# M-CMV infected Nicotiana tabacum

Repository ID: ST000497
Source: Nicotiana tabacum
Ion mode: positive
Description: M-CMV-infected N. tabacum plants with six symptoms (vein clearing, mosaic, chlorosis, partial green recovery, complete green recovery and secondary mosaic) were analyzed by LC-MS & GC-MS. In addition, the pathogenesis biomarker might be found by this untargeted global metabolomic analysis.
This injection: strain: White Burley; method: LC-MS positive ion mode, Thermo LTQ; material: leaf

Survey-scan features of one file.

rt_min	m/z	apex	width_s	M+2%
5.13	881.1	2.8e4	4	-
5.13	855.1	2.6e4	3	-
5.13	314.5	2.0e4	3	-
5.13	774.9	1.9e4	5	-
5.13	593.5	1.9e4	5	-
5.13	767.7	1.9e4	5	-
5.13	578.5	1.8e4	5	-
5.13	686.5	1.7e4	6	-
5.13	874.0	1.7e4	4	-
5.13	294.2	7.0e4	2	-
5.13	472.6	6.8e4	1	-
5.13	317.4	5.1e4	3	-
5.13	834.9	5.0e4	3	-
5.13	760.2	4.4e4	2	-
5.13	866.9	4.4e4	2	-
5.13	750.4	4.3e4	2	-
5.13	502.5	4.2e4	3	-
5.13	473.8	3.7e4	2	-
5.13	415.3	3.4e4	2	-
5.13	149.1	3.4e4	2	-
5.13	446.5	2.4e4	3	-
5.13	756.5	2.3e4	2	-
5.13	886.9	2.2e4	3	-
5.13	511.5	2.2e4	7	-
5.13	767.3	2.0e4	4	-
5.13	536.3	1.9e4	6	-
5.13	776.0	1.9e4	3	-
5.13	878.5	1.7e4	6	-
5.14	752.9	5.1e4	2	-
5.14	794.4	4.7e4	3	-
5.14	253.3	4.5e4	3	-
5.14	799.6	4.5e4	2	-
5.14	665.3	4.4e4	3	-
5.14	231.2	3.4e4	2	-
5.14	506.8	2.8e4	3	-
5.14	793.7	2.5e4	3	-
5.14	741.8	2.4e4	7	-
5.14	791.3	2.1e4	2	-
5.14	675.7	2.1e4	8	-
5.14	650.3	1.8e4	3	-
